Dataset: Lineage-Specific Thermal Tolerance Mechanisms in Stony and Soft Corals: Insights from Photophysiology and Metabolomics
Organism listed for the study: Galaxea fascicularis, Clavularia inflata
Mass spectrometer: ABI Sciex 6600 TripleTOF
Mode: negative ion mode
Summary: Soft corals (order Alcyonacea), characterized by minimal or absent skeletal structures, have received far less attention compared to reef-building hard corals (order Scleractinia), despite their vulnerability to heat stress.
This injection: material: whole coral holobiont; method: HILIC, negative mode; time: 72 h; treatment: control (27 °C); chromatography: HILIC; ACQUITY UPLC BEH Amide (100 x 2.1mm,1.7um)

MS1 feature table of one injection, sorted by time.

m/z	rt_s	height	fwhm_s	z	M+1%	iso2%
446.1484	376	2.5e3	10	1	17	-
113.0350	376	2.1e3	21	-	-	-
285.0798	376	1.8e3	6	-	-	-
158.0448	376	1.8e3	23	-	-	-
242.0790	377	6.3e3	4	-	-	-
318.0947	377	2.4e3	4	-	-	-
114.0192	377	1.5e3	14	-	-	-
316.1149	377	5.9e3	4	1	9	-
171.0056	377	5.0e3	4	-	-	-
449.2122	377	3.8e3	4	-	-	-
600.3343	377	1.7e3	9	-	-	-
601.3199	379	1.8e3	3	-	-	-
341.1070	379	7.3e3	10	1	13	-
161.0448	379	5.0e3	12	1	6	-
447.1895	379	1.8e3	3	-	-	-
404.1017	380	1.9e4	6	1	14	-
473.1587	380	1.3e4	8	1	13	-
488.1665	380	1.2e4	2	-	-	-
268.0114	380	1.6e3	12	-	-	-
267.0104	381	1.5e4	12	1	11	10
128.0349	381	1.4e4	6	1	4	-
168.0270	381	6.7e3	5	1	5	-
970.4679	381	3.1e3	2	1	45	-
314.0954	381	2.8e3	4	-	-	-
484.7286	381	2.7e3	2	2	40	-
556.1611	381	2.6e3	3	-	-	-
315.0792	381	2.6e3	4	-	-	-
228.0361	381	2.0e3	5	1	18	-
231.0227	381	1.9e3	6	-	-	-
471.1331	381	1.6e3	3	-	-	-
214.0472	381	8.3e3	5	-	-	-
102.0556	381	6.9e3	5	1	3	-
241.0111	382	9.2e3	3	-	-	-
179.0554	383	2.1e4	7	1	9	-
239.0762	383	1.2e4	6	1	6	-
131.0457	383	7.0e3	18	1	6	-
473.2699	383	3.3e3	4	1	20	-
280.1021	384	1.9e4	4	1	11	-
302.0847	384	2.6e3	3	-	-	-
444.1721	384	3.0e3	3	-	-	-
430.2275	386	9.0e3	3	1	20	-
617.3040	386	4.7e3	6	1	38	-
331.1144	386	1.5e3	2	-	-	-
257.0753	386	1.9e3	3	-	-	-
256.0928	386	1.6e3	4	-	-	-
341.1070	387	2.2e3	4	-	-	-
218.0056	387	1.5e3	45	-	-	-
415.2269	387	2.3e3	4	-	-	-
132.0298	389	1.5e4	8	1	4	-
273.0363	389	3.1e3	2	-	-	-
88.0401	389	1.7e3	7	-	-	-
711.4025	389	1.6e3	5	-	-	-
154.0113	390	1.9e3	9	-	-	-
529.2682	390	1.9e3	4	1	38	-
625.2533	392	4.7e3	3	1	27	-
359.1295	392	2.0e3	3	-	-	-
544.3049	392	1.6e3	4	1	37	-
346.0540	392	3.0e3	7	-	-	-
265.0931	392	1.7e3	9	-	-	-
217.0813	393	2.0e3	4	-	-	-
283.1032	394	2.2e3	12	-	-	-
558.3208	394	2.1e3	5	1	30	-
359.1668	396	5.9e3	5	1	13	-
238.8687	397	1.6e3	7	-	-	-
404.1014	398	4.3e3	10	1	17	-
240.8690	398	2.2e3	6	-	-	-
514.2946	398	1.5e3	5	-	-	-
345.1763	398	1.6e3	4	-	-	-
274.1404	398	1.6e3	3	-	-	-
245.1131	399	2.2e4	3	1	12	-
230.0897	399	2.5e3	3	-	-	-
285.0932	399	1.9e3	4	-	-	-
588.3318	399	1.9e3	4	-	-	-
274.1034	399	1.9e3	3	-	-	-
268.0412	399	1.8e3	3	-	-	-
231.0977	400	2.7e4	3	1	11	3
305.1334	400	1.1e4	3	1	12	-
421.1530	400	8.5e3	3	1	18	-
491.2325	400	6.5e3	3	-	-	-
154.0611	400	5.9e3	9	1	5	-
208.0217	400	5.4e3	4	-	-	-
327.1039	400	4.6e3	3	-	-	-
513.2122	400	3.1e3	3	1	25	-
383.1055	400	2.2e3	29	-	-	-
473.2711	400	2.1e3	6	1	33	-
236.9911	400	1.9e3	41	-	-	-
515.2178	401	7.2e3	4	1	25	-
632.2116	402	5.0e3	5	1	30	-
94.9803	402	3.2e3	44	-	-	-
529.2336	402	2.3e3	4	1	20	-
61.9886	402	1.6e4	41	-	-	-
258.0376	402	2.7e3	6	-	-	-
266.1496	404	2.1e3	9	-	-	-
501.2023	405	1.3e4	4	1	20	5
154.9465	405	6.6e3	25	-	-	-
172.9570	406	7.0e3	24	-	-	-
232.9237	406	2.0e3	9	-	-	-
194.9047	406	1.1e4	8	1	14	8
219.1744	407	2.2e3	46	-	-	-
265.1465	408	1.6e4	32	-	-	-
272.8820	408	2.1e3	7	-	-	-
298.0670	408	1.8e3	2	-	-	-
336.8546	409	6.2e3	4	-	-	-
450.7865	409	3.7e3	4	-	-	-
674.7000	409	2.5e3	4	-	-	-
690.6789	409	2.2e3	4	-	-	-
260.8378	409	1.8e3	2	-	-	-
152.9174	409	1.7e3	4	-	-	-
261.8373	409	1.6e3	4	-	-	-
560.8722	409	1.6e3	27	-	-	-
216.9075	410	2.1e4	3	-	-	-
314.8640	410	2.1e4	3	-	-	-
330.8405	410	1.0e4	3	-	-	-
236.8827	410	9.8e3	4	-	-	-
118.9412	410	7.6e3	4	-	-	-
434.8114	410	7.3e3	4	1	12	29
316.8599	410	5.8e3	3	-	-	-
136.9392	410	3.8e3	4	-	-	-
176.9162	410	3.6e3	3	-	-	-
232.8748	410	3.4e3	3	-	-	-
218.9039	410	3.0e3	3	-	-	-
179.8814	410	3.0e3	4	1	11	-
292.8937	410	3.0e3	2	-	-	-
315.8626	410	2.9e3	3	-	-	-
570.7310	410	2.3e3	3	-	-	-
175.9364	410	2.0e3	6	-	-	-
97.4502	410	1.8e3	3	-	-	-
532.7671	410	1.7e3	2	-	-	-
97.9599	410	7.9e3	4	-	-	-
178.9494	410	7.2e3	4	-	-	-
156.9260	410	4.6e3	6	-	-	-
96.6588	410	4.4e3	4	-	-	-
81.9530	410	2.1e3	4	-	-	-
259.8383	412	1.4e4	4	-	-	-
176.9323	412	3.9e3	5	-	-	-
252.9133	413	1.9e4	3	-	-	-
593.0503	413	1.6e4	2	-	-	-
495.0833	413	9.8e3	2	-	-	-
487.1887	413	5.1e3	3	1	17	-
372.0689	413	2.6e3	2	-	-	-
356.8859	413	2.4e3	3	-	-	-
278.9099	413	2.2e3	4	-	-	-
218.9445	413	2.0e3	4	-	-	-
253.9132	413	1.8e3	4	-	-	-
274.1031	414	2.5e4	7	1	12	-
358.8366	414	5.7e3	3	-	-	-
363.1099	414	2.2e3	4	-	-	-
437.0727	414	1.5e3	2	-	-	-
128.0349	414	1.5e3	7	-	-	-
342.8633	414	1.7e4	2	1	5	5
420.8400	414	1.2e4	2	-	-	-
500.7666	414	1.0e4	3	-	-	-
158.9246	414	7.5e3	3	-	-	-
78.9591	414	4.7e3	3	-	-	-
320.8798	414	4.5e3	4	1	15	17
276.8397	414	4.3e3	4	-	-	-
238.1374	414	4.2e3	3	-	-	-
278.8700	414	3.7e3	3	-	-	-
294.8483	414	3.7e3	3	-	-	-
740.6639	414	3.1e3	2	-	-	-
220.8798	414	3.1e3	2	-	-	-
300.8530	414	2.7e3	3	-	-	-
256.0930	414	2.6e3	7	1	13	-
544.7246	414	1.8e3	4	-	-	-
522.7469	415	4.7e3	3	-	-	-
276.8420	415	4.3e3	4	-	-	-
282.8544	415	2.8e3	4	-	-	-
566.7072	415	1.8e3	3	-	-	-
272.8817	416	5.4e3	14	1	23	10
316.8886	416	2.0e3	4	-	-	-
855.3707	416	1.5e3	2	-	-	-
194.9052	417	1.6e4	18	-	-	-
251.0775	417	3.1e3	17	-	-	-
195.9050	417	2.3e3	15	-	-	-
145.0611	417	1.9e3	16	-	-	-
176.8945	417	1.6e3	15	1	21	-
296.0839	417	1.8e3	7	-	-	-
333.0577	418	6.3e3	3	-	-	-
382.1349	418	1.9e3	3	-	-	-
445.1283	418	5.2e3	3	-	-	-
478.1383	418	5.1e3	4	1	11	-
473.1704	419	6.8e3	4	1	15	19
415.1423	419	4.9e3	4	1	22	-
324.0380	419	2.7e3	3	-	-	-
558.3212	419	2.1e3	4	1	24	-
417.1063	419	2.1e3	4	1	27	-
643.2788	420	1.8e3	2	-	-	-
536.1406	420	1.9e3	6	-	-	-
607.1783	422	4.1e3	4	1	19	-
629.2597	423	3.4e3	7	1	22	-
621.0832	423	1.8e3	4	-	-	-
629.2644	424	2.9e3	9	1	26	-
565.0441	425	4.2e3	3	-	-	-
396.0523	425	9.0e3	5	1	16	12
536.1347	425	3.7e3	3	1	19	-
154.0617	425	2.0e3	36	-	-	-
566.1533	428	1.9e4	4	1	20	-
503.1590	428	1.5e4	4	1	20	5
563.1790	428	6.6e3	4	1	21	-
453.0738	428	2.0e3	4	-	-	-
539.1347	428	1.8e3	3	-	-	-
870.5030	429	3.5e3	4	1	39	8
300.0477	431	9.1e3	9	-	-	-
445.0499	431	5.6e3	4	1	14	-
778.2691	434	5.9e3	4	1	25	-
601.2294	434	4.2e3	6	1	22	-
141.0163	434	3.8e3	131	-	-	-
386.1185	435	2.2e3	3	1	10	-
259.1406	436	1.8e3	7	-	-	-
659.2499	437	5.8e3	3	1	26	7
587.2147	440	1.8e3	3	-	-	-
566.1542	442	4.3e3	6	1	14	-
275.0875	442	3.8e3	5	1	13	-
230.1249	442	3.4e3	14	-	-	-
237.9067	446	1.5e3	4	-	-	-
699.3020	448	2.7e3	3	1	30	-
337.9039	449	8.0e3	44	-	-	-
403.1449	449	2.1e3	4	-	-	-
339.9025	451	3.9e3	42	-	-	-
1162.7129	455	7.0e3	2	1	11	-
1162.2149	455	2.9e3	3	1	87	-
1162.4635	456	7.1e3	2	2	71	-
1162.7258	457	1.7e3	1	-	-	-
698.2008	468	1.6e3	3	-	-	-
635.1998	468	3.1e3	6	1	18	-
537.1369	472	2.6e4	6	1	26	11
257.0770	472	1.1e4	6	2	21	-
559.1160	472	8.1e3	6	1	28	13
553.1080	472	5.5e3	6	1	19	5
404.1293	472	2.8e3	4	1	15	-
575.0903	472	2.5e3	7	1	19	-
336.8969	472	2.3e3	7	-	-	-
641.1134	472	1.6e3	6	1	31	-
248.0720	472	1.5e3	5	-	-	-
128.0350	472	1.5e3	6	-	-	-
513.5232	472	1.5e3	6	-	-	-
529.2482	474	2.1e3	4	1	17	-
635.1023	475	2.0e3	6	-	-	-
218.0054	477	1.5e3	122	-	-	-
238.8906	478	1.7e4	5	-	-	-
340.8346	478	8.2e3	3	-	-	-
400.8466	478	6.0e3	4	1	10	13
159.0142	478	5.7e3	170	1	20	-
260.8605	478	1.8e3	2	-	-	-
356.8052	478	1.7e3	3	-	-	-
174.9919	478	6.0e3	170	-	-	-
217.0023	479	1.6e4	221	-	-	-
132.9815	479	1.7e3	152	-	-	-
558.6111	480	6.3e3	2	-	-	-
1118.2284	480	3.6e3	2	1	46	-
559.1118	480	2.1e3	2	-	-	-
577.1937	482	3.9e3	3	1	21	-
202.0267	483	7.7e3	171	-	-	-
203.0230	484	7.1e3	170	-	-	-
321.5975	486	1.1e4	3	2	28	-
666.1798	486	7.0e3	3	1	32	11
688.1554	486	2.7e3	3	1	26	-
529.2463	486	2.0e3	4	1	19	-
682.1484	486	1.8e3	3	-	-	-
1193.3764	487	2.0e3	3	-	-	-
797.2519	491	6.6e3	3	1	24	9
398.8224	495	1.1e4	3	-	-	-
480.8128	495	1.8e3	4	1	14	-
420.7972	495	1.6e3	3	-	-	-
1011.3510	496	3.3e3	3	1	23	-
1011.3457	497	2.2e3	4	1	35	-
191.0192	498	2.5e3	61	-	-	-
632.1958	499	1.1e4	3	2	51	-
662.2045	499	2.7e3	3	2	72	-
959.3064	503	3.2e3	3	1	34	12
478.7888	503	2.0e3	3	-	-	-
278.8712	510	1.5e3	30	-	-	-
338.8924	512	3.8e3	51	-	-	-
358.8373	512	1.7e3	33	-	-	-
236.9914	537	4.2e3	114	-	-	-
267.1453	547	3.4e3	80	-	-	-
78.9596	563	7.4e3	88	-	-	-
96.9697	566	1.9e3	88	-	-	-
439.1102	569	3.0e3	76	-	-	-
517.0872	569	2.4e3	37	-	-	-
350.8593	581	1.7e3	19	-	-	-
337.9026	582	1.4e4	27	-	-	-
156.9441	582	3.0e3	64	-	-	-
339.9025	582	7.1e3	12	-	-	-
166.9830	582	4.7e3	75	-	-	-
173.9569	582	3.2e3	66	-	-	-
174.9538	582	3.1e3	94	-	-	-
233.9235	582	2.8e3	9	-	-	-
232.9238	583	2.0e4	12	-	-	-
136.9364	583	1.0e4	28	-	-	-
155.9463	583	3.6e3	9	-	-	-
274.8805	583	3.1e3	15	-	-	-
196.9037	583	2.5e3	127	-	-	-
292.8901	583	1.2e4	10	-	-	-
313.9296	583	4.4e3	8	-	-	-
234.9204	583	2.6e3	69	-	-	-
310.9004	584	4.2e3	8	-	-	-
294.8890	584	1.9e3	11	-	-	-
196.9933	585	3.7e3	11	-	-	-
562.8700	585	1.8e3	7	-	-	-
286.9118	585	2.7e3	10	-	-	-
176.8948	585	2.5e3	119	-	-	-
293.8904	585	2.5e3	8	-	-	-
273.8840	586	2.3e3	87	-	-	-
254.8824	586	1.6e3	11	-	-	-
560.8710	586	3.7e3	32	-	-	-
195.9052	588	4.4e3	130	-	-	-
396.8629	590	4.5e3	21	-	-	-
208.9342	590	3.2e3	13	-	-	-
272.8824	591	1.0e4	72	-	-	-
474.8449	593	1.8e3	2	1	23	-
335.9003	596	3.8e3	21	-	-	-
420.8518	596	1.6e3	5	1	26	-
233.1556	596	2.8e3	6	-	-	-
336.8969	597	1.8e4	23	-	-	-
439.8723	597	1.7e3	21	-	-	-
316.8852	599	1.8e3	5	-	-	-
358.8784	599	4.0e3	19	-	-	-
280.9019	600	1.8e3	12	-	-	-
300.9673	601	3.3e3	47	-	-	-
318.8869	601	2.0e3	29	-	-	-
260.9183	601	1.7e3	16	-	-	-
562.8645	603	2.0e3	26	-	-	-
362.8940	603	1.6e3	11	-	-	-
376.8560	603	1.6e3	14	-	-	-
440.8688	604	4.0e3	20	1	29	-
259.9200	605	3.3e3	19	-	-	-
483.8814	605	1.8e3	4	-	-	-
273.8821	605	1.5e3	4	-	-	-
376.8530	607	1.5e3	8	-	-	-
357.9365	608	1.8e3	13	-	-	-
260.9158	609	2.0e3	5	-	-	-
134.8645	610	1.9e3	31	-	-	-
132.8671	611	1.8e3	26	-	-	-
362.8974	611	1.5e3	5	-	-	-
421.8713	615	2.1e3	12	-	-	-
362.8917	615	1.9e3	9	1	35	-
335.9006	616	1.6e3	12	-	-	-
339.9255	617	1.6e4	56	-	-	-
341.9221	617	2.0e3	5	-	-	-
330.9174	617	2.0e3	8	-	-	-
484.8793	617	1.9e3	5	-	-	-
317.8935	617	1.6e3	4	-	-	-
258.9202	618	1.8e4	59	-	-	-
249.7265	622	6.7e3	9	-	-	-
318.8876	622	2.3e3	5	-	-	-
338.9288	623	3.7e3	27	-	-	-
260.9182	623	2.3e3	11	-	-	-
276.9305	623	2.0e3	7	-	-	-
465.8801	623	1.7e3	6	-	-	-
380.9035	623	4.8e3	35	1	23	24
257.9244	623	4.7e3	54	-	-	-
343.8967	623	3.8e3	21	1	19	-
340.9253	623	3.2e3	30	-	-	-
259.9201	623	3.2e3	18	-	-	-
357.9357	623	3.2e3	11	1	19	18
280.9019	623	2.7e3	11	-	-	-
362.8937	623	2.2e3	10	-	-	-
341.9253	623	2.1e3	21	-	-	-
379.9062	623	1.9e3	16	-	-	-
421.8725	623	1.8e3	9	-	-	-
302.9273	625	1.6e3	18	-	-	-
249.7566	625	5.0e3	10	-	-	-
317.8930	626	1.7e3	9	-	-	-
95.9521	627	1.7e3	38	-	-	-
232.9235	628	2.9e3	29	-	-	-
249.7574	633	4.5e3	17	-	-	-
249.7263	633	4.5e3	5	-	-	-
428.8716	633	1.7e3	6	-	-	-
318.8868	634	2.0e3	6	1	22	-
198.9535	636	2.3e3	37	-	-	-
318.8905	637	2.4e3	3	-	-	-
358.8784	637	2.3e3	11	-	-	-
60.9932	639	1.4e4	58	-	-	-
239.0631	644	1.5e3	6	-	-	-
188.9384	645	2.6e3	24	-	-	-
343.8960	646	2.5e3	6	-	-	-
249.7242	651	2.1e3	4	-	-	-
239.0605	661	1.9e3	10	-	-	-
249.7580	663	3.0e3	11	-	-	-
281.2472	665	2.1e3	5	1	18	-
234.1560	668	1.5e3	3	-	-	-
249.7577	670	3.4e3	2	-	-	-
223.0278	675	3.2e3	9	-	-	-
239.0602	676	1.8e3	3	-	-	-
249.7581	678	3.5e3	9	-	-	-
239.0626	679	1.7e3	8	-	-	-
134.8941	682	1.6e3	49	-	-	-
239.0613	682	1.8e3	6	-	-	-
316.9181	683	1.5e3	2	-	-	-
96.9600	684	4.2e3	3	-	-	-
401.8938	685	1.5e3	2	-	-	-
251.1484	687	1.5e3	3	-	-	-
325.1821	691	1.6e3	10	-	-	-
281.2469	692	2.5e3	19	-	-	-
249.7580	692	3.5e3	4	-	-	-
239.0601	692	1.8e3	8	-	-	-
316.8898	692	5.0e3	4	-	-	-
249.7578	697	3.3e3	3	-	-	-
166.0503	697	2.3e3	5	-	-	-
316.9162	699	1.7e3	4	-	-	-
201.9055	702	2.0e3	5	-	-	-
251.1463	702	1.7e3	22	-	-	-
180.0322	705	2.1e3	23	-	-	-
325.1822	705	1.5e3	8	-	-	-
249.7578	711	4.0e3	6	-	-	-
